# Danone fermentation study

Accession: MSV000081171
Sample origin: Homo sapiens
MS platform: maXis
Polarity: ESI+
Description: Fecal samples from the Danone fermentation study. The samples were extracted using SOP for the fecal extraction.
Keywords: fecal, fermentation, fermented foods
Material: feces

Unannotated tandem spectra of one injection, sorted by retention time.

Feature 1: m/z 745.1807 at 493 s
mz|rel_int
128.9539|67
184.0676|126
200.9561|97
212.0215|81
226.9556|81
242.8494|88
298.2629|78
299.2498|64
340.9910|64
353.1692|64
427.2582|67
438.2836|67
495.3129|81
496.8154|78
498.8303|67
513.1917|71
525.3661|90
574.3730|74
591.7596|67
608.8809|71
670.4677|74
701.4943|100
725.5005|90
733.4593|76
737.8574|78
743.1785|88
743.5236|124
745.1842|1000

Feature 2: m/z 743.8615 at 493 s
mz|rel_int
137.1378|692
157.1043|539
173.0172|635
173.0670|500
182.8995|500
186.1251|654
226.9458|558
235.0010|539
251.1129|577
298.8099|635
302.7126|519
306.8622|904
329.2409|731
363.9138|827
415.7755|673
420.8744|539
472.8930|1000
478.7429|577
488.8434|673
560.5251|539
621.4133|635
679.4545|808
699.7388|596
700.1304|692
738.2043|539
739.5420|616
741.4774|519
742.2156|635

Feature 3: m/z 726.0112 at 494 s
mz|rel_int
99.0799|264
175.1310|300
177.1201|203
184.8878|198
204.1554|167
215.1430|181
226.9543|181
233.1785|396
244.1689|264
273.1905|308
302.2133|198
331.2287|339
337.1035|185
337.2820|396
360.2531|220
362.9247|172
388.8581|260
389.2458|211
430.8107|198
447.3085|260
587.5339|211
592.7955|203
621.4202|198
722.5876|300
723.3824|167
723.5178|260
724.4662|220
726.0208|1000

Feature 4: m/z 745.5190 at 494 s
mz|rel_int
87.0432|166
99.0796|97
167.0100|97
175.1300|106
184.0706|109
184.8868|145
185.0665|148
200.9501|230
226.9527|151
233.1825|181
245.1075|91
291.2206|100
336.9569|91
430.9276|130
457.3144|100
465.3566|97
554.3768|115
584.3949|97
599.8571|91
621.4297|121
679.4702|121
737.5171|139
742.1479|91
742.8434|103
743.1254|85
743.5092|172
743.9627|91
745.5148|1000

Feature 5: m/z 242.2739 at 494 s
mz|rel_int
83.0854|812
85.0650|1000
85.1016|938
184.8809|531
195.1181|781
199.1823|750

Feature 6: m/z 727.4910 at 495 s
mz|rel_int
79.0491|50
87.0415|61
90.9749|86
101.0961|63
115.0762|62
117.0902|118
123.1008|47
157.1011|68
158.9634|53
175.1314|51
184.8883|63
215.1690|55
216.1419|50
273.1977|51
299.2659|47
388.8551|60
389.2701|55
505.3285|78
587.5436|77
633.9360|47
659.1376|50
724.0060|53
724.3835|55
724.4600|172
724.7950|49
725.4857|123
725.8370|51
727.4898|1000

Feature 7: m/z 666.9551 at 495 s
mz|rel_int
140.0707|147
188.1071|147
203.1274|172
226.9516|209
269.1911|233
345.2384|209
349.7970|203
357.1879|282
413.2949|153
497.1621|160
508.8302|153
550.7589|172
556.1206|209
574.5052|172
575.4944|184
596.9724|153
599.4335|644
600.4358|270
603.1137|160
623.6927|153
640.7455|178
646.4280|282
646.9393|153
650.4181|160
664.4333|166
664.4818|239
664.6353|153
666.9547|1000

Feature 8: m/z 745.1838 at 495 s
mz|rel_int
99.0808|63
117.0916|134
145.0873|127
184.8894|88
205.9915|66
247.8279|71
267.1662|68
285.9588|93
295.8561|76
307.2948|81
325.2162|81
353.2679|71
364.2534|81
374.1269|66
380.0891|83
389.2597|66
409.7634|105
429.2513|71
505.3423|78
525.3483|81
525.8583|83
603.5464|85
739.2902|76
742.1571|137
742.4808|163
742.5983|105
743.2009|112
745.1775|1000

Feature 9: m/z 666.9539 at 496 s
mz|rel_int
87.0444|556
145.0885|240
184.8874|296
186.9105|180
200.1261|236
226.9485|168
229.8317|124
258.1643|384
328.1852|144
337.0986|228
362.8989|164
374.2010|172
417.2477|184
430.9154|192
550.7419|144
584.3827|128
599.3471|216
599.4243|368
600.4176|144
601.3873|156
622.7456|116
647.4384|180
661.3943|120
661.5984|136
664.3698|152
664.4880|132
664.9728|176
666.9584|1000

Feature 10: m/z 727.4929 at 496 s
mz|rel_int
81.0337|68
101.0946|76
117.0903|101
133.0901|61
174.9592|68
184.8848|86
203.0764|61
206.1431|103
215.1470|63
226.9538|99
298.2471|70
320.8686|83
337.1070|77
337.2767|173
338.2776|112
339.2762|61
375.9242|74
505.3366|67
522.2782|79
592.8378|72
685.4338|74
720.2584|63
724.3801|68
724.4927|101
724.9959|144
725.5159|131
725.8304|112
727.4919|1000

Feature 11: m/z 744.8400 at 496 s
mz|rel_int
87.0455|85
99.0863|143
107.0778|91
117.0890|109
121.1009|82
157.1187|85
184.0744|115
186.1271|185
200.9526|216
215.1471|115
226.9473|82
264.1848|97
267.1840|79
311.8399|122
354.7338|82
364.2586|91
516.3527|82
525.3036|97
525.8569|88
526.3594|134
553.3701|94
644.5761|97
742.4451|88
743.1802|88
743.2115|94
744.8466|1000

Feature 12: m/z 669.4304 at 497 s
mz|rel_int
87.0446|42
88.0492|13
90.9745|12
145.0861|42
158.9645|16
184.8903|23
186.9136|14
200.1229|14
203.1270|25
226.9496|30
229.1467|25
258.1633|11
325.2057|10
362.9216|14
379.9007|12
599.4316|21
618.4135|13
632.4095|13
646.4269|20
646.9337|13
647.9329|10
666.9597|121
667.4514|79
669.4320|1000

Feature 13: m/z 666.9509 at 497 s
mz|rel_int
87.0437|1000
117.0885|236
158.9653|316
184.8909|358
198.0908|179
200.9503|278
226.9444|193
229.1216|156
229.1436|330
259.1637|156
261.1848|160
329.2416|156
365.1356|156
394.2451|146
415.2292|151
425.2164|141
577.1364|170
589.7318|193
618.7477|141
633.9517|179
646.4190|486
646.9005|151
646.9401|208
659.9776|160
664.4556|245
664.9614|160
664.9913|193
666.9572|844

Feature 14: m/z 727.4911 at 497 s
mz|rel_int
95.0905|39
117.0879|70
175.0927|40
206.1407|40
216.8883|39
226.9545|51
320.8565|47
337.1092|91
337.2770|62
339.2896|53
388.2693|42
389.7721|47
392.2964|49
393.2950|45
465.3406|42
505.3327|47
561.3668|42
593.8165|49
621.4125|104
660.6516|47
667.4823|38
678.4394|55
683.9002|42
724.2414|50
724.4753|110
725.8080|72
725.9242|44
727.4933|1000

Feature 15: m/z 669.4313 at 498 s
mz|rel_int
87.0449|69
145.0895|9
184.8907|12
203.1286|28
226.9514|13
229.1444|15
258.1610|20
261.1723|16
268.9692|10
337.1064|9
362.9207|18
394.8901|8
521.8784|8
574.3805|9
618.1756|9
646.4325|20
648.1178|9
653.4724|9
663.3619|11
666.7703|17
666.9553|111
667.3234|8
667.4512|99
669.4312|1000

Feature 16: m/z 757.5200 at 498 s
mz|rel_int
99.0749|51
158.9691|70
184.0723|187
200.9518|55
226.9472|78
267.7140|58
365.1313|242
366.1364|107
445.2509|83
472.9196|72
488.8674|49
499.7446|53
556.8520|58
563.3747|56
669.4443|51
669.9249|68
680.4423|51
715.3050|58
720.7549|58
726.9933|49
728.4974|49
750.1693|51
754.5128|73
754.9724|102
755.0323|136
755.4398|55
755.5285|92
757.5158|1000

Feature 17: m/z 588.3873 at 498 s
mz|rel_int
87.0434|808
157.1248|639
181.1501|426
184.8865|830
226.9473|1000
252.8657|553
310.3063|532
342.8700|383
359.1762|468
380.9258|702
384.8728|617
388.8543|808
412.8097|383
450.3281|383
454.8563|489
474.9309|596
484.7958|575
499.3840|426
523.7332|426
532.6992|702
540.1636|787
553.3889|681
553.8881|575
565.3701|787
568.3718|447
585.4504|766
586.4279|468
586.4757|468

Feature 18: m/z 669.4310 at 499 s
mz|rel_int
81.0135|14
81.0313|23
87.0429|49
117.0919|26
128.9536|14
157.1172|18
158.9688|17
200.1218|18
226.9455|20
229.1427|28
233.1770|16
272.1852|14
337.1156|18
341.1900|29
345.2152|20
354.0859|16
438.1779|16
594.4085|19
601.5782|14
632.9290|25
646.3571|26
646.4265|41
647.9661|17
657.7307|16
657.9877|14
666.9598|114
667.4565|105
669.4313|1000

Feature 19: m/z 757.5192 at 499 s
mz|rel_int
81.0323|32
90.9759|62
117.0569|20
125.0014|25
175.1136|28
175.1427|36
184.0726|30
184.8874|26
226.9487|35
299.0639|19
301.9392|22
331.1697|36
337.1198|22
349.2538|21
365.1365|198
366.1432|68
429.2513|22
476.2343|23
487.1884|24
660.2410|19
687.3461|19
697.5688|23
702.9740|19
755.0460|117
755.3969|26
755.4618|27
755.5444|100
757.5181|1000

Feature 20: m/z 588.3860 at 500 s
mz|rel_int
81.0296|33
87.0464|48
90.9750|58
157.1221|75
184.8907|39
186.9160|37
226.9516|39
254.8943|30
256.9624|33
264.9182|32
267.1590|59
293.6986|36
325.0273|41
352.7786|30
371.7178|31
425.8121|35
429.2728|32
451.3697|30
503.2903|31
520.2581|70
525.3781|44
527.3647|31
565.8876|35
567.3647|48
585.3953|49
585.9367|66
586.4164|85
588.3842|1000

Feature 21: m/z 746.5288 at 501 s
mz|rel_int
81.0308|62
117.0916|179
157.1220|51
158.9663|71
175.1319|98
177.1748|74
215.1444|77
252.8737|55
331.2057|54
337.1042|52
364.2477|58
389.2604|65
404.9040|57
439.8230|50
447.3034|71
496.3305|129
505.3256|55
554.3657|51
679.4653|55
725.8705|52
737.5023|164
743.1814|83
743.5237|110
743.8708|93
744.1895|58
744.4948|90
744.8474|1000
746.5385|77

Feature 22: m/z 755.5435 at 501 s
mz|rel_int
99.0802|242
117.0896|495
158.1727|158
177.0155|169
186.1271|174
191.0897|205
215.1507|216
218.9243|447
233.1743|547
244.1554|169
274.1884|174
291.2157|247
352.8033|163
365.1325|490
412.8548|205
447.2923|190
505.3303|290
680.4807|163
719.3016|174
734.3425|190
737.4814|242
737.5295|211
752.5056|232
753.4770|174
755.5436|1000

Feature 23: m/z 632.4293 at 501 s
mz|rel_int
157.1245|43
158.9659|23
158.9853|18
173.0758|16
185.1120|19
186.9075|16
199.0972|26
206.1476|39
226.9535|115
234.1522|16
235.1592|20
305.1784|29
350.7976|19
353.2316|25
362.9212|74
365.1364|31
366.3346|17
382.8357|19
430.9083|31
452.4128|18
503.0058|22
511.0647|17
611.0471|21
627.6870|17
629.9435|29
630.3838|23
630.4466|46
632.4308|1000

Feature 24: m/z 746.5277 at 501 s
mz|rel_int
81.0299|82
87.0464|94
99.0796|94
117.0924|361
158.9648|57
175.1328|253
184.8846|56
186.1198|104
215.1392|87
226.9521|226
233.1774|87
244.1642|179
273.1826|78
302.2135|88
302.7077|61
331.2319|73
349.2555|50
360.2627|54
367.2624|49
447.3075|63
472.9034|84
505.3373|56
621.4280|67
743.5272|70
744.1703|176
744.6635|51
744.7690|59
744.8431|1000

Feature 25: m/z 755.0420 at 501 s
mz|rel_int
117.0899|560
158.9655|206
175.1324|457
184.8899|229
215.1453|257
226.9472|474
313.1974|229
365.1418|194
438.2059|354
505.3421|246
507.1469|240
603.4226|274
676.1123|200
683.4537|194
747.5551|251
750.1840|217
750.7278|217
751.2014|194
751.3744|292
751.5117|234
755.0392|1000

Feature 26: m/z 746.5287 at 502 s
mz|rel_int
81.0317|174
99.0795|104
101.0944|64
117.0911|504
157.1041|84
175.1303|243
186.0932|68
186.1243|213
200.9492|86
212.1445|63
215.1368|123
233.1720|143
244.1660|244
273.1870|77
407.3023|58
438.9329|66
447.2874|98
456.8178|61
505.3334|88
563.3655|76
563.3921|83
677.4514|83
737.4906|76
743.5433|93
744.1838|210
744.4977|117
744.5375|66
744.8416|1000

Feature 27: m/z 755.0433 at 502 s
mz|rel_int
81.0717|135
117.0890|938
158.9589|138
175.1298|207
184.0746|152
184.8837|121
186.1313|217
215.1467|179
219.9340|141
251.1298|128
331.2225|138
365.1267|145
371.2395|176
389.2637|148
455.3903|128
487.3226|131
505.3557|200
506.3409|121
563.3882|148
613.5136|128
749.6173|121
751.5157|138
751.5702|176
752.4775|152
755.0424|1000

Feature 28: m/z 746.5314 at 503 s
mz|rel_int
99.0789|37
115.0723|46
117.0908|353
118.0946|58
175.1325|107
186.1235|161
215.1433|147
226.9554|86
233.1727|50
234.1750|49
244.1627|102
255.1462|43
273.1866|59
291.2083|49
302.2078|91
331.2162|68
389.2463|46
447.2891|51
622.4230|52
679.4565|86
737.5029|38
743.2026|83
743.5368|42
743.8692|98
744.1846|89
744.5001|55
744.8456|1000
746.5236|54

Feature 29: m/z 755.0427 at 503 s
mz|rel_int
117.0884|349
133.0846|168
140.0712|156
175.1339|265
184.0729|235
184.8879|181
222.9751|177
226.9508|492
331.2086|164
360.2147|206
365.1301|181
389.2548|223
447.2933|428
505.3300|168
545.3727|206
590.9871|198
621.4266|223
689.9655|160
697.4490|156
737.5019|269
738.1384|172
746.5243|202
747.0333|357
751.1682|240
751.5175|160
751.6133|265
752.5497|223
755.0412|1000

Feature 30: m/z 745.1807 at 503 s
mz|rel_int
99.0786|61
117.0895|148
128.9527|44
157.1123|73
159.1420|46
175.1324|128
184.8909|46
186.1222|50
226.9509|43
233.1761|92
244.1654|81
282.1907|53
302.2059|56
362.9156|58
389.2511|46
447.2967|68
467.3050|40
496.8315|44
505.3247|50
525.8494|73
563.3829|62
619.4096|40
679.4567|66
737.5154|130
738.2004|54
742.2236|51
743.5404|105
745.1773|1000

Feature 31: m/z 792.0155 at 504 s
mz|rel_int
100.0834|111
132.9854|135
177.0057|122
216.9217|156
226.9492|265
252.8772|159
320.7979|77
373.2676|72
456.8426|117
516.8448|82
630.6381|72
745.1567|82
745.2333|77
746.5254|93
747.6251|74
748.4813|103
756.4911|74
757.0120|135
757.5224|1000
758.0363|650
758.2584|72
758.4741|146
758.5192|363
759.0212|183
759.5112|114
788.8788|117
789.4926|80
789.5554|90

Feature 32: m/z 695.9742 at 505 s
mz|rel_int
87.0451|952
145.0873|212
158.9598|192
184.8894|202
200.1207|519
203.1334|178
226.9501|442
256.9649|192
258.1593|289
291.2134|197
337.1059|260
352.8922|197
420.8757|207
422.8895|255
430.9069|274
488.7860|303
490.8717|188
606.2820|159
649.3647|163
675.4481|168
676.4495|173
677.7041|212
693.4427|245
693.4858|274
695.9774|1000

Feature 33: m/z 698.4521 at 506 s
mz|rel_int
81.0311|17
87.0439|83
115.0790|12
155.0722|10
158.9653|38
200.1218|12
203.1270|13
226.9457|15
255.7160|8
258.1626|21
337.1042|33
399.2323|9
485.3136|10
533.3464|14
672.3240|9
675.4510|26
675.9463|17
684.2706|10
694.5206|11
695.9736|121
696.1989|11
696.4713|44
698.4537|1000

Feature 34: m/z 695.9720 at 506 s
mz|rel_int
87.0444|774
117.0900|142
158.9626|101
200.1172|360
203.1307|103
218.9164|170
226.9509|106
272.7907|123
284.7060|95
311.2971|168
313.2010|126
337.0998|243
362.9289|162
369.2180|106
372.9311|95
421.1597|95
475.2959|137
488.7835|123
512.4807|103
555.4093|98
590.3632|115
675.4540|204
675.9521|215
676.4399|134
692.4174|109
692.4581|134
692.5314|117
695.9700|1000

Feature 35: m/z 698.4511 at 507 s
mz|rel_int
87.0432|79
88.0507|12
158.9635|13
184.8844|9
198.0831|11
200.9487|16
203.1272|11
226.9509|16
258.1700|9
316.1858|9
337.1090|13
338.1059|9
422.8900|9
646.4335|20
646.9315|13
647.9471|10
652.4551|12
675.4445|36
675.9454|16
676.4713|12
676.9533|12
695.9764|91
696.2404|9
696.4775|76
696.5405|12
698.4516|1000

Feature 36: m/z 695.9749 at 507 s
mz|rel_int
81.0295|190
87.0448|1000
117.0945|170
135.0012|154
145.0903|206
148.0031|138
200.1218|324
203.1236|344
226.1094|142
226.9503|174
229.1340|324
257.1734|146
271.1536|166
337.1071|360
341.1938|170
341.2968|146
420.8859|158
422.8812|150
430.9109|198
589.3606|158
605.5610|182
675.4583|455
675.9534|514
676.4479|383
691.9204|162
692.2358|138
693.4711|138

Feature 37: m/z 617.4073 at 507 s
mz|rel_int
87.0494|66
142.9896|37
157.1235|52
158.9640|83
168.0750|46
184.8823|39
235.1735|46
244.8426|39
264.1727|37
270.9888|37
293.1992|39
294.1957|49
307.1583|39
350.8910|37
404.2273|39
419.9976|40
501.3162|37
521.3240|47
573.3654|82
574.7366|46
594.4275|42
594.8935|43
614.3713|37
614.9254|104
615.4558|56
615.4935|46
615.5776|85
617.4080|1000

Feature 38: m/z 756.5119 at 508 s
mz|rel_int
157.1224|62
175.1472|48
184.8900|80
214.1417|42
216.9232|44
226.9504|125
244.1645|70
272.1787|48
273.1869|42
280.8977|49
331.2064|62
346.7890|71
352.8940|47
414.7665|49
420.9118|38
439.2249|38
447.2873|90
476.2807|39
505.3413|51
550.7554|48
551.2550|38
556.8472|40
685.1631|39
738.5325|44
746.5255|67
754.0472|62
754.5178|73
756.5087|1000

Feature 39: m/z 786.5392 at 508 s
mz|rel_int
104.9929|42
175.1225|39
182.8927|46
186.9059|39
200.9516|50
226.9529|98
302.1783|44
315.9957|36
320.8623|73
389.2599|44
441.5244|37
446.7102|36
501.3341|50
524.7961|36
532.9100|37
603.5266|80
699.4578|39
721.8641|46
745.5168|36
746.2051|59
756.4974|144
757.5264|77
763.5242|68
783.6077|58
784.0277|66
784.0783|79
784.6304|69
786.5459|1000

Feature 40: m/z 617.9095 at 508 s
mz|rel_int
99.0778|31
157.1034|47
157.1213|62
158.1355|26
158.9678|32
179.1163|28
181.1233|30
184.8918|25
206.0936|33
226.9481|48
235.1582|33
411.0521|25
424.7270|33
448.9438|26
488.1648|47
573.3686|40
595.4060|31
602.2991|29
614.4137|33
614.8895|42
614.9299|62
615.1082|28
615.4103|56
615.5705|49
615.9369|44
616.0641|29
616.3253|77
617.9114|1000

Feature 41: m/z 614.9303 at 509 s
mz|rel_int
87.0431|206
99.0792|235
117.0519|294
157.1212|331
184.9004|213
185.1128|331
204.9681|191
226.9553|779
233.1850|257
252.8751|206
293.2061|346
320.8627|272
337.1038|228
352.7777|198
352.7971|302
352.8657|257
352.8919|213
401.2633|198
470.7961|198
503.7927|198
559.3703|699
582.3935|206
594.3879|323
611.3940|1000
611.9031|904
612.4034|728
613.3428|390
613.4057|228

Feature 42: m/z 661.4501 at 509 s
mz|rel_int
87.0421|86
90.9768|93
132.9878|43
158.9598|48
172.9848|55
177.1099|45
184.8874|156
201.0613|51
201.1686|42
226.9467|81
229.0862|43
252.8713|85
265.1188|37
285.0688|38
296.9132|58
325.0255|42
388.7747|37
411.2837|37
438.7956|45
460.7975|45
478.7805|50
591.5017|66
593.8242|43
657.9091|56
658.4601|51
658.9679|141
659.4837|146
661.4503|1000

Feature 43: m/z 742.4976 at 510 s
mz|rel_int
81.0691|247
99.0815|191
117.0888|154
158.9648|151
226.9475|134
228.8192|134
244.1666|147
247.8377|227
261.1738|147
293.7093|144
302.2053|154
320.8755|120
351.7365|134
389.2573|251
404.9160|127
447.3028|157
472.9008|147
496.3322|361
503.3192|167
524.3532|127
555.3945|134
640.4348|141
640.9328|124
687.6288|117
707.9868|130
719.9907|141
738.4789|134
742.4933|1000

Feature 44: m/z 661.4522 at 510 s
mz|rel_int
145.0868|27
158.9269|26
158.9630|34
184.8898|69
206.1504|42
213.1425|27
245.8509|30
252.8771|56
256.9630|28
287.2019|38
320.8573|30
375.1934|32
376.9344|30
379.2370|30
390.6974|30
401.8937|28
404.7301|31
414.7851|31
456.8342|51
607.3932|30
643.4521|29
653.4478|29
658.3900|31
658.9745|51
659.3549|44
659.4399|26
659.5120|65
661.4540|1000

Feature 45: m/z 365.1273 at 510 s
mz|rel_int
90.9752|293
117.1270|135
140.8179|106
158.9641|485
159.9668|91
183.1818|87
184.8900|260
226.9516|1000
228.9518|91
243.0808|82
252.8756|82
324.8206|168
327.8239|77
363.0641|77
363.1799|144
363.2191|235
363.2467|389
363.2934|173

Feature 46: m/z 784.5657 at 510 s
mz|rel_int
80.9477|201
106.1335|184
117.0913|229
120.9821|179
137.1069|229
142.9897|402
175.1357|324
184.0715|257
200.9491|251
213.1078|156
226.9530|285
244.1643|207
273.1904|190
310.8251|212
332.2088|162
352.9171|190
371.2552|162
464.6522|156
672.7777|207
690.8848|235
698.6030|229
699.3718|190
747.9571|240
753.0796|196
781.5290|184
781.5821|184
781.7731|162
784.5632|1000

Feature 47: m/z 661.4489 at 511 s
mz|rel_int
81.0311|31
90.9767|39
117.0884|26
130.0762|18
133.0893|15
157.1249|19
158.9618|29
184.8867|51
200.9536|33
206.1536|16
218.9163|16
226.9509|41
235.1582|38
252.8762|31
294.2128|18
456.8336|20
524.8228|17
592.8134|23
614.7619|16
626.4028|16
650.4652|22
656.6224|16
658.4296|33
658.9225|16
658.9785|59
659.1036|23
659.4731|69
661.4493|1000

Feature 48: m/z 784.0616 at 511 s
mz|rel_int
86.0973|183
115.0746|111
117.0938|332
136.1152|128
158.9628|131
175.1337|346
184.8927|173
186.1167|177
226.9513|208
447.2878|111
499.3552|131
550.2792|111
563.3685|118
664.1932|125
686.9464|125
707.0798|114
749.4025|149
759.8382|156
764.2023|118
776.0624|142
779.4149|138
780.0193|111
784.0641|1000

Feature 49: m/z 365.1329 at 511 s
mz|rel_int
90.9770|37
101.0466|14
158.9625|75
167.1775|14
176.9747|15
197.9909|15
219.1298|10
226.9524|118
227.9507|21
230.9736|9
243.0955|16
252.8659|10
277.1385|11
283.9854|9
292.0999|13
320.8535|9
334.3219|16
362.2484|11
363.1844|24
363.2475|47
365.1358|1000

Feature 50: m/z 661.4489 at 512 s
mz|rel_int
81.0324|24
87.0457|35
101.0945|14
157.1199|32
184.8879|39
222.9052|14
232.1284|17
235.1572|24
252.8842|20
320.8600|17
347.7843|20
388.8446|17
414.7691|18
456.8368|21
510.3524|15
522.9652|15
524.8289|20
592.8076|17
639.8381|18
647.4432|15
649.0389|17
653.4822|16
658.3220|14
658.4468|15
658.9720|78
659.0931|16
659.4808|50
661.4512|1000

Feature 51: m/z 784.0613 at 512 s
mz|rel_int
87.0460|146
99.0727|99
117.0928|463
158.9563|152
175.1347|331
184.8884|137
226.9438|182
273.1839|96
313.1933|104
389.2601|140
429.2960|96
506.3301|119
622.4266|122
660.8166|99
678.4615|131
679.4562|99
706.3605|102
712.0161|110
735.4749|116
763.5168|122
773.5840|221
775.5467|182
778.0703|110
781.4993|254
784.0650|1000
